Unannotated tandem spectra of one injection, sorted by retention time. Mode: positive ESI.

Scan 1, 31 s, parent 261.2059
243.1321 (100), 197.1227 (47), 242.1454 (34), 215.1425 (28), 259.0640 (26), 110.0681 (26), 120.0840 (24), 203.1145 (24), 133.8973 (24), 244.1414 (24), 143.0760 (22), 132.0866 (21), 126.0865 (20), 198.1284 (20), 220.9281 (20), 225.1453 (20), 259.1729 (20), 142.9047 (19), 225.1184 (18), 211.1102 (17), 242.8032 (17), 201.7611 (5)

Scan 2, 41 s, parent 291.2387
160.1323 (100), 142.1256 (82), 226.9947 (50), 149.0184 (46), 289.2177 (42), 132.1074 (39), 169.1378 (39), 241.1257 (39), 165.0580 (38), 243.0485 (38), 175.9416 (37), 246.0921 (36), 182.8930 (34), 185.9765 (34), 229.1164 (32), 157.0879 (31), 244.0112 (30), 289.0891 (30), 244.1200 (28), 164.9967 (28), 217.9893 (27), 239.9344 (25)

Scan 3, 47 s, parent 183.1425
141.9579 (100), 163.0598 (47), 181.0793 (47), 98.9564 (40), 130.9641 (39), 170.0579 (38), 143.9990 (37), 152.0436 (36), 173.0082 (36), 155.0693 (34), 114.9567 (32), 179.9928 (32), 97.9711 (31), 146.9367 (29), 140.9609 (27), 124.0305 (13), 166.9966 (12), 137.0569 (9), 114.8714 (8)

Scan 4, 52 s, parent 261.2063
132.1027 (100), 244.1156 (85), 130.0513 (45), 194.1186 (36), 239.0969 (34), 216.9975 (30), 175.0428 (30), 149.9967 (29), 189.0943 (28), 133.0860 (28), 156.9957 (27), 227.1658 (24), 215.0625 (24), 243.1308 (24), 95.0834 (23), 124.0792 (23), 221.0351 (23), 148.0605 (22), 174.9884 (22), 98.0814 (22), 216.1482 (21), 198.1106 (20)

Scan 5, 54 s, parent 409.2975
146.0600 (100), 205.0901 (93), 140.9775 (76), 98.9703 (56), 318.0395 (47), 345.1171 (41), 336.8711 (40), 377.2832 (38), 118.0670 (35), 390.1310 (30), 262.8838 (29), 151.1493 (27), 291.0179 (26), 189.2175 (19), 360.2369 (18)

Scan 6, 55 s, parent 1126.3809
205.0927 (100), 740.8891 (32), 898.5099 (32), 524.6035 (31), 189.0726 (30), 246.1519 (30), 188.0666 (29), 249.0767 (29), 261.1252 (28), 801.0059 (24), 279.1611 (23), 1019.6807 (23), 780.7250 (21), 806.5575 (21), 746.1309 (19), 903.4200 (19), 914.5977 (19), 714.9681 (19), 801.7889 (19), 882.8488 (19), 922.0236 (17), 967.0685 (17)

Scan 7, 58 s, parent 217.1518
172.9328 (100), 177.9328 (98), 118.0824 (89), 132.0781 (87), 174.8906 (85), 213.7680 (74), 125.9821 (68), 199.1307 (68), 98.0580 (67), 149.0120 (65), 215.0531 (54), 215.1348 (48), 80.8992 (26), 178.9722 (24)

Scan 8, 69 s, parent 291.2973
273.2188 (100), 128.1108 (71), 160.1300 (69), 274.2296 (68), 179.0336 (63), 229.1053 (61), 275.0904 (58), 116.1078 (56), 144.0996 (56), 134.9709 (55), 263.1428 (55), 179.0708 (48), 289.2054 (47), 199.8953 (45), 149.8120 (8)

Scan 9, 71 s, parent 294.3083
124.0087 (100), 130.0460 (100), 221.0387 (95), 237.2150 (95), 149.0092 (89), 161.1350 (89), 205.0145 (86), 249.1588 (86), 231.1096 (82), 94.9809 (81), 160.1355 (79), 121.0964 (72), 132.0987 (70), 276.1240 (67), 274.2195 (63), 195.0991 (56), 207.0282 (56), 277.1106 (54), 177.9381 (49), 250.9714 (49), 121.0394 (47), 277.0741 (47)

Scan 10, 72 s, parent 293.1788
160.1313 (100), 120.0844 (33), 142.9551 (33), 145.0494 (33), 235.1320 (29), 235.0527 (28), 161.1409 (25), 233.1527 (25), 145.0182 (25), 165.0507 (21), 271.1040 (18), 183.1006 (14), 151.1617 (12), 256.1456 (8)

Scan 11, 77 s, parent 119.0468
110.9767 (100)

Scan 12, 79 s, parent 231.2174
229.1160 (100), 229.1551 (79), 183.1090 (76), 118.0881 (57), 128.9905 (33), 212.1126 (33), 220.0898 (32), 224.0517 (32), 100.0762 (29), 151.0395 (29), 213.0033 (29), 119.0922 (26), 192.9839 (26), 185.1205 (26), 153.0442 (25), 168.1743 (24), 228.9996 (23), 229.2173 (23), 128.9476 (21), 103.0806 (20), 171.0068 (18), 182.8208 (17)

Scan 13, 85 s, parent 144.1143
125.0959 (100), 107.0871 (60), 129.0922 (49), 144.1139 (40), 124.8943 (35), 110.9744 (31), 102.0226 (29)

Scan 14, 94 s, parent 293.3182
160.1314 (100), 139.0384 (95), 204.8027 (39), 135.0025 (33), 109.8699 (33), 147.0353 (32), 159.9212 (32), 277.1224 (31), 205.0986 (30), 106.0355 (30), 133.0375 (29), 179.0694 (27), 207.0701 (27), 257.0977 (27), 264.7902 (26), 272.2084 (26), 162.0649 (26), 273.0134 (25), 127.0379 (25), 165.0658 (25), 187.0226 (25), 249.0885 (25)

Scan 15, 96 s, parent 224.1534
117.9327 (100), 181.9789 (98), 182.9789 (98), 149.8989 (96), 204.0515 (96), 209.1515 (96), 167.0709 (88), 177.0544 (86), 109.0683 (78), 180.0592 (76), 206.0291 (76), 198.9360 (70), 158.9915 (66), 109.0994 (12)

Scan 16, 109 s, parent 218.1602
183.0965 (100), 109.1036 (72), 97.0669 (71), 105.0757 (69), 201.1821 (64), 157.0602 (60), 144.0822 (58), 181.0485 (53), 194.9369 (19)

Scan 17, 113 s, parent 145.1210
115.0267 (100), 135.9705 (90), 142.1181 (82), 104.0074 (65), 114.0895 (63), 116.1070 (62), 128.9830 (60), 124.0655 (48), 120.1078 (15)

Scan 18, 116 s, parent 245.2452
185.0768 (100), 229.2182 (34), 205.1358 (32), 142.9640 (31), 183.0459 (31), 156.9478 (30), 179.9254 (30), 142.0470 (28), 177.8308 (27), 167.0835 (26), 201.0407 (25), 141.9284 (22), 227.1201 (20), 209.1886 (19), 191.0773 (16), 243.2341 (15), 186.0819 (13)

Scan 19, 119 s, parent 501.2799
468.4669 (100), 219.0300 (89), 499.1780 (86), 223.1102 (77), 485.2753 (69), 299.1077 (57), 412.0029 (52), 367.0242 (45), 196.0914 (40), 146.9772 (31), 417.0431 (26), 388.8374 (17)

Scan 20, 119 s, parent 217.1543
183.1006 (100), 128.9875 (75), 194.0070 (52), 184.9516 (47), 137.0960 (38), 184.1041 (38), 200.1444 (35), 157.0849 (32), 144.0820 (27), 187.1230 (25), 208.1192 (24), 190.0334 (23), 159.1017 (15), 189.8908 (10)

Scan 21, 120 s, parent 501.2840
179.0347 (100), 182.0857 (86), 426.4623 (85), 454.7421 (85), 398.9751 (81), 114.9945 (78), 137.0585 (78), 204.0594 (73), 300.1096 (73), 293.1045 (68), 301.1689 (68), 383.2534 (66), 221.0724 (61), 172.1238 (58), 499.1772 (56), 446.1557 (54), 152.0183 (53), 225.1058 (49), 193.0212 (36), 337.0519 (17), 379.0613 (10)

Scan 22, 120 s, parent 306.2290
244.0661 (100), 219.0945 (95), 103.0536 (83), 202.0518 (77), 268.1874 (75), 253.9574 (73), 205.0922 (72), 288.1041 (70), 137.0585 (69), 259.1497 (69), 304.2052 (69), 236.9987 (66), 242.0973 (66), 167.9770 (59), 170.1661 (59), 259.0664 (56), 94.0399 (55), 98.0927 (55), 209.0041 (53), 291.0469 (53), 138.9193 (30)

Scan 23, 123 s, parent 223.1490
164.0439 (100), 182.9810 (90), 164.9781 (76), 181.1766 (74), 107.0531 (71), 137.9616 (65), 130.9976 (54), 158.0765 (54), 151.0751 (49), 170.1194 (22), 96.1220 (19), 210.9332 (18)

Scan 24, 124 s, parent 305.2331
137.0591 (100), 184.0053 (58), 208.9638 (51), 137.0375 (46), 181.0625 (46), 149.9082 (45), 156.9625 (45), 149.1222 (44), 90.0462 (43), 125.0581 (43), 232.0556 (42), 210.0497 (42), 113.0671 (40), 182.9783 (40), 180.0773 (39), 225.1148 (39), 263.0340 (39), 205.0983 (38), 129.0732 (37), 223.1396 (37), 257.0684 (37), 122.0335 (36)

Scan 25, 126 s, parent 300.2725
283.1773 (100), 137.0571 (99), 268.0706 (63), 284.1797 (42), 277.0782 (39), 252.0958 (30), 164.1533 (28), 177.1106 (27), 196.1354 (25), 280.0741 (25), 185.0133 (25), 221.2290 (25), 298.1323 (24), 116.9638 (23), 297.0282 (23), 243.2302 (22), 197.1260 (21), 290.1407 (21), 193.0486 (20), 259.0702 (20), 284.0512 (20), 265.1616 (20)

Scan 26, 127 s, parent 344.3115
185.0781 (100), 327.1945 (42), 111.0425 (24), 325.7989 (24), 181.0422 (22), 212.0990 (22), 278.1554 (22), 163.0764 (21), 221.1340 (21), 153.0505 (21), 87.9994 (20), 177.1063 (20), 153.1289 (20), 326.1223 (19), 327.1473 (19), 213.1029 (19), 127.0395 (18), 186.0811 (18), 125.0644 (18), 184.0724 (17), 194.0616 (17), 197.0811 (17)

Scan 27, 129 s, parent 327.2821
133.0896 (100), 279.9041 (88), 177.1091 (68), 260.9977 (68), 135.9608 (67), 325.2354 (63), 223.0885 (58), 305.0903 (57), 320.0168 (57), 267.2685 (54), 270.1360 (54), 257.2434 (49), 207.9405 (48), 325.1241 (44), 285.2732 (42), 212.0846 (41), 152.0596 (37), 141.0568 (33), 244.2335 (30), 325.1708 (30), 307.1368 (25), 255.9746 (19)

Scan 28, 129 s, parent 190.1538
144.1000 (100), 180.1651 (30), 167.9767 (25), 144.9810 (23), 130.9768 (22), 149.9712 (20), 156.9422 (19), 151.9590 (17), 172.1104 (17), 129.0504 (16), 125.0222 (15), 98.9794 (15), 148.9689 (15), 171.0956 (14), 188.0654 (14), 149.8397 (13), 150.0785 (12), 100.9851 (12), 150.1126 (10), 153.1191 (10), 117.0455 (9), 173.1431 (7)

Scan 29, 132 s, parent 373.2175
322.1067 (100), 284.2694 (92), 273.1471 (90), 358.2053 (90), 283.0193 (86), 242.1143 (84), 139.0387 (76), 128.0510 (73), 193.0210 (71), 220.0939 (71), 267.2624 (71), 339.2105 (71), 357.2062 (71), 203.1477 (65), 258.2404 (63), 244.1156 (61), 208.0010 (55), 350.1795 (55), 215.0862 (53), 299.0518 (53), 150.9967 (51), 158.0838 (27)

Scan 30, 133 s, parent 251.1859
249.1484 (100), 216.0653 (85), 232.0830 (76), 110.9737 (71), 249.0973 (71), 201.0574 (69), 192.9826 (66), 158.9308 (20), 81.0580 (12)

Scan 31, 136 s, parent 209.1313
207.1010 (100), 188.0686 (96), 149.1028 (89), 143.0661 (87), 167.0627 (87), 191.0660 (87), 124.9291 (85), 97.0274 (81), 137.0632 (80), 188.0194 (80), 190.9642 (80), 103.0596 (76), 143.9648 (74), 169.9715 (70), 191.1843 (68), 183.1426 (61), 195.1226 (56), 207.0442 (56), 188.9538 (39), 179.0347 (31)

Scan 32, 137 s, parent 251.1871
147.1168 (100), 220.8712 (100), 157.0347 (94), 167.8299 (83), 191.0824 (81), 249.0687 (74), 113.0692 (70), 217.0989 (68), 179.0319 (61), 181.7903 (35), 239.0248 (11)

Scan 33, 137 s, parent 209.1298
131.0225 (100), 155.0684 (90), 193.1261 (81), 168.0620 (79), 207.0952 (35), 128.9556 (10)

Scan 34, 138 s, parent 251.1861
249.1313 (100), 215.1327 (83), 249.0747 (83), 117.0090 (70), 156.0759 (70), 189.9861 (63), 217.1426 (63), 249.0528 (62), 249.1878 (57), 235.0905 (51), 233.1326 (49), 144.8829 (13)

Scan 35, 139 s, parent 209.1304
95.1274 (100), 153.9255 (100), 124.9311 (91), 125.9496 (84), 168.9764 (80), 97.9645 (71), 147.1143 (71), 105.0732 (70), 179.9195 (70), 160.9994 (68), 183.1503 (66), 114.9965 (62), 181.0450 (57), 147.0781 (54), 138.8440 (43)

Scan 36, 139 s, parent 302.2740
259.0618 (100), 268.0645 (62), 269.0709 (40), 283.1463 (39), 93.0063 (35), 249.1156 (35), 280.0707 (35), 191.0629 (34), 278.0760 (34), 258.2563 (34), 248.1648 (32), 159.0108 (32), 223.0262 (32), 221.0750 (31), 115.0840 (30), 157.1293 (29), 228.1281 (29), 184.0698 (29), 178.9998 (28), 287.1350 (27), 244.9900 (26), 210.1474 (25)

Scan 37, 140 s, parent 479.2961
209.0784 (100), 281.0981 (94), 227.0879 (83), 185.0784 (61), 299.1112 (50), 194.0577 (45), 282.1035 (39), 251.0906 (36), 133.0456 (35), 152.0474 (33), 317.1239 (31), 312.1112 (31), 179.0334 (27), 169.0488 (27), 115.0382 (26), 182.0550 (26), 228.0882 (26), 221.0779 (25), 151.0797 (23), 167.0690 (22), 311.1143 (22), 464.0694 (21)

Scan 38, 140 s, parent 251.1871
249.1595 (100), 118.0402 (90), 193.9537 (84), 221.0839 (81), 229.0788 (76), 197.1092 (69), 199.9946 (68), 215.1152 (55), 217.0986 (53), 151.0797 (50), 249.0998 (50), 233.1539 (21)

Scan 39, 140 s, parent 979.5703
501.1575 (100), 502.1669 (28), 965.8416 (10), 977.6907 (10), 210.0810 (9), 445.9951 (8), 498.1364 (8), 497.2973 (8), 501.2414 (8), 839.6635 (8), 503.1736 (8), 267.0085 (7), 501.3260 (7), 794.1431 (7), 185.0755 (7), 496.2195 (7), 529.0023 (7), 889.0850 (6), 417.7938 (6), 660.0245 (6), 466.1466 (6), 472.1076 (6)

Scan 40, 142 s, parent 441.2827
377.0797 (100), 177.8515 (83), 425.2585 (83), 243.1682 (75), 246.0065 (71), 218.9911 (70), 427.9054 (70), 399.2370 (68), 267.1095 (64), 383.2723 (64), 438.2378 (62), 400.1998 (59), 405.0073 (59), 383.0736 (54), 205.8997 (51), 333.1281 (51), 439.2548 (51), 240.9050 (48), 422.1617 (46), 347.9932 (44), 402.2846 (44), 332.1518 (40)

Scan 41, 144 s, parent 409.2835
193.0594 (100), 351.2896 (82), 201.1273 (79), 407.2004 (76), 199.1061 (75), 183.0588 (73), 362.2007 (70), 278.1355 (68), 317.1821 (68), 391.1859 (68), 209.1474 (67), 280.1071 (67), 337.7199 (65), 351.2076 (63), 340.7070 (62), 314.0463 (60), 120.0811 (57), 261.1487 (57), 223.0974 (56), 227.0051 (54), 351.0584 (51), 393.3102 (46)

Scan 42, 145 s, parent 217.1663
131.0861 (100), 111.0740 (93), 195.0609 (93), 167.0648 (90), 124.0783 (86), 188.0544 (85), 181.0823 (78), 115.0241 (75), 141.0520 (73), 141.0898 (70), 183.1329 (68), 134.9186 (66), 199.0078 (63), 190.1039 (61), 194.9497 (61), 215.1273 (58), 203.1247 (51), 159.1361 (41), 121.0820 (22), 201.1414 (15)

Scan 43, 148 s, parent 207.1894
147.0780 (100), 179.1408 (98), 132.0494 (92), 188.0804 (88), 188.0354 (75), 190.0217 (71), 134.1201 (65), 205.0951 (42)

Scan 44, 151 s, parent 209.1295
207.1377 (100), 173.8901 (80), 172.1103 (71), 140.9835 (67), 144.0456 (67), 166.0580 (66), 166.0837 (63), 165.8530 (62), 187.0732 (62), 190.9609 (60), 207.0982 (60), 91.0609 (58), 149.0902 (58), 168.8546 (57), 116.0465 (56), 194.0893 (54), 146.8632 (53), 109.0646 (51), 131.0018 (51), 135.1244 (51), 194.1143 (51), 149.0101 (49)

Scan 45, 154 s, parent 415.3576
133.0858 (100), 177.1074 (59), 221.1391 (29), 265.1614 (28), 309.1978 (22), 327.0686 (22), 180.0798 (20), 372.2326 (20), 267.1626 (19), 202.1166 (18), 296.0620 (18), 134.0833 (18), 273.1570 (18), 215.1299 (17), 283.3240 (17), 223.1096 (17), 371.2122 (17), 397.2477 (16), 151.0945 (16), 177.0272 (16), 222.1387 (16), 270.1526 (16)

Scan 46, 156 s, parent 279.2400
247.1002 (100), 180.0717 (79), 144.1175 (77), 147.1189 (73), 193.0790 (73), 207.1065 (73), 132.0746 (70), 216.1293 (70), 152.0721 (69), 260.1627 (69), 171.1225 (64), 120.0748 (63), 173.0621 (63), 204.9186 (63), 166.0825 (61), 235.1394 (60), 98.9736 (57), 150.8988 (57), 194.9556 (56), 209.0902 (56), 223.1720 (56), 149.0273 (54)

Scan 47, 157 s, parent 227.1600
225.1042 (100), 141.0875 (97), 135.1152 (89), 208.9375 (89), 100.9911 (84), 150.0371 (84), 122.1090 (83), 216.0238 (80), 225.0725 (80), 193.0595 (78), 95.0827 (70), 113.9638 (69), 167.0672 (69), 145.0146 (64), 185.9808 (64), 123.0807 (62), 223.8978 (62), 209.1590 (61), 211.1640 (61), 95.0517 (58), 113.0606 (58), 127.0732 (58)

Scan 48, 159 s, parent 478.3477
191.1060 (100), 415.2514 (63), 263.1263 (60), 137.0592 (52), 426.8521 (45), 315.1152 (42), 173.0711 (40), 277.0913 (38), 161.0549 (37), 245.1177 (37), 421.1523 (37), 181.0450 (36), 220.1115 (36), 367.1488 (36), 189.0219 (35), 196.1186 (34), 252.0736 (32), 175.0626 (32), 181.0771 (32), 151.0357 (31), 215.1094 (31), 250.0807 (31)

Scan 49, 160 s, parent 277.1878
231.1121 (100), 166.0860 (84), 120.0812 (50), 121.0865 (40), 159.0761 (35), 259.1141 (34), 207.1351 (33), 223.0412 (32), 183.0965 (30), 169.1161 (29), 125.0913 (28), 241.1336 (28), 233.0628 (27), 155.0831 (27), 232.1129 (27), 192.9850 (26), 261.1490 (26), 130.0652 (25), 164.1584 (25), 93.0697 (24), 125.8961 (24), 144.1031 (24)

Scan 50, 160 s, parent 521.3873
412.1067 (100), 171.1116 (98), 339.0858 (96), 428.1360 (96), 519.3256 (96), 214.0833 (94), 211.0986 (92), 308.1186 (87), 155.0683 (85), 294.9877 (83), 518.3239 (83), 181.0826 (79), 429.1413 (79), 265.1033 (77), 307.1099 (77), 306.2143 (75), 283.1467 (74), 351.1334 (74), 459.2845 (74), 159.0886 (72), 301.0822 (72), 165.0852 (70)

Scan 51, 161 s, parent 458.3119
300.0713 (100), 456.0494 (97), 158.0412 (93), 117.0930 (90), 247.1158 (88), 320.1025 (87), 231.1225 (83), 433.1742 (83), 249.1439 (82), 190.0877 (78), 137.0653 (77), 251.1078 (75), 283.1732 (75), 293.2062 (75), 354.2240 (75), 340.2080 (73), 417.2125 (73), 426.1166 (73), 329.1628 (72), 365.1878 (72), 371.2170 (72), 440.2271 (72)

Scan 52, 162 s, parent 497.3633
137.0587 (100), 273.1143 (31), 200.0933 (26), 495.0815 (25), 111.1056 (24), 151.0725 (24), 471.9049 (22), 283.0963 (21), 300.0921 (21), 421.1690 (21), 382.0774 (19), 269.1136 (19), 272.0953 (19), 139.0364 (18), 145.0627 (18), 179.0692 (17), 184.0511 (17), 257.1288 (17), 312.1102 (17), 474.7364 (16), 121.0690 (16), 208.0642 (16)

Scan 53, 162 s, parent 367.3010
234.1209 (100), 187.0736 (37), 226.1069 (34), 341.3581 (33), 275.0878 (31), 365.1280 (30), 315.1093 (30), 103.0515 (29), 128.0803 (29), 274.0787 (29), 273.0781 (28), 146.0759 (28), 236.0405 (27), 91.0516 (26), 217.0607 (26), 235.1334 (24), 300.8821 (24), 205.0754 (23), 352.1822 (23), 150.0657 (22), 295.0767 (20), 319.0994 (20)

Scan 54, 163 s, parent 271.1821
83.9479 (100), 247.0248 (84), 269.1232 (82), 128.0825 (81), 260.0825 (81), 202.0883 (79), 253.1226 (76), 151.0480 (73), 142.0916 (69), 175.0680 (68), 207.0979 (66), 267.8125 (66), 251.1173 (65), 252.1211 (65), 126.9499 (63), 212.1196 (61), 134.9997 (60), 183.0992 (60), 237.1117 (60), 98.9914 (56), 185.0513 (53), 230.2249 (53)

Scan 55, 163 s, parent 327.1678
175.0385 (100), 267.2689 (69), 147.0441 (49), 175.0074 (35), 285.2918 (34), 325.1561 (34), 171.0470 (30), 217.0460 (30), 235.0875 (29), 310.0914 (29), 163.0410 (28), 169.1161 (28), 115.0840 (27), 119.0564 (27), 240.0780 (27), 282.9857 (27), 273.1438 (26), 115.0349 (25), 248.9775 (25), 205.0468 (25), 215.1322 (25), 299.0828 (25)

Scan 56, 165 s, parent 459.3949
177.1102 (100), 133.0855 (72), 265.1648 (56), 371.2199 (38), 221.1362 (33), 372.2259 (28), 309.1917 (26), 131.0707 (25), 178.1108 (24), 257.1354 (24), 415.2541 (22), 177.1381 (20), 133.1194 (20), 424.0277 (19), 428.1602 (19), 295.1411 (18), 432.2754 (17), 175.0931 (17), 319.1166 (16), 284.0945 (15), 328.2100 (15), 363.1481 (15)

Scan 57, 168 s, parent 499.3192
169.0485 (100), 221.1351 (89), 156.0807 (78), 133.0298 (74), 497.2362 (74), 151.0417 (68), 345.1215 (68), 299.0271 (66), 107.8924 (62), 205.0920 (62), 127.0439 (61), 153.0968 (59), 225.1320 (59), 379.2112 (59), 255.1218 (56), 320.1161 (54), 133.0849 (53), 265.1384 (53), 312.8201 (53), 482.2572 (53), 497.1745 (53), 285.1855 (52)

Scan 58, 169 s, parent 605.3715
125.1066 (100), 519.7057 (95), 129.1068 (83), 181.0527 (81), 353.1680 (81), 301.6827 (80), 123.0408 (78), 431.1959 (78), 431.2951 (78), 542.5946 (78), 323.1805 (75), 520.6543 (73), 189.0517 (72), 602.7244 (69), 199.0807 (67), 267.1610 (66), 515.2015 (66), 114.0507 (64), 320.1945 (64), 543.2902 (64), 196.0654 (63), 393.2271 (63)

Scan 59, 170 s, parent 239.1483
219.0994 (100), 177.0215 (56), 162.0589 (52), 222.1828 (49), 138.9282 (41), 207.1520 (36), 220.0965 (34), 151.0306 (33), 223.1657 (33), 223.1330 (32), 217.0075 (31), 225.0783 (31), 130.0741 (29), 205.1947 (29), 236.1960 (29), 193.2474 (26), 89.0554 (11)

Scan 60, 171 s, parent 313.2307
311.1427 (100), 120.0797 (85), 123.0520 (68), 135.0482 (60), 222.0911 (59), 222.0406 (56), 149.0928 (54), 151.0406 (54), 244.0813 (54), 266.0767 (54), 311.1790 (53), 263.1645 (52), 103.0534 (51), 155.0682 (51), 219.0853 (51), 114.1083 (49), 231.1104 (49), 307.1272 (49), 233.0749 (48), 237.0802 (48), 253.0951 (48), 121.0821 (43)

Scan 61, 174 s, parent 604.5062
587.3309 (100), 265.1634 (67), 588.3541 (64), 509.8666 (54), 601.2102 (49), 405.1962 (45), 151.0915 (44), 159.0931 (43), 423.1627 (43), 205.0717 (41), 114.9918 (40), 547.3250 (40), 596.3309 (40), 243.1301 (39), 105.0443 (38), 460.3118 (38), 502.7381 (38), 587.3843 (38), 324.1409 (37), 192.0097 (36), 530.0175 (35), 590.3590 (35)

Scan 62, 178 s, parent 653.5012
111.1049 (100), 338.9739 (96), 337.1613 (94), 327.1566 (87), 339.1388 (85), 512.0156 (80), 235.1197 (79), 405.0610 (77), 96.9659 (76), 184.1012 (76), 293.1126 (75), 286.1598 (73), 199.0631 (70), 419.4487 (66), 537.1227 (66), 308.9487 (65), 381.1887 (62), 481.1285 (62), 238.1226 (59), 307.1151 (59), 234.0651 (58), 246.7329 (58)

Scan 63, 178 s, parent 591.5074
177.1120 (100), 133.0844 (74), 551.4870 (54), 588.2947 (50), 503.3290 (46), 589.0885 (46), 204.1404 (45), 371.2305 (45), 475.1324 (43), 568.6526 (40), 105.9393 (39), 442.1808 (39), 265.1584 (38), 288.0886 (38), 87.8964 (37), 100.9906 (37), 167.0641 (37), 221.1422 (37), 312.0204 (37), 587.7687 (37), 262.1679 (36), 453.1362 (36)

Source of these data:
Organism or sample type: Homo sapiens
Instrument: maXis
Material: skin swab
Extract: ethanol-water (1:1)
Method: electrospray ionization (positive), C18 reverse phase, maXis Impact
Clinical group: healthy
Dataset: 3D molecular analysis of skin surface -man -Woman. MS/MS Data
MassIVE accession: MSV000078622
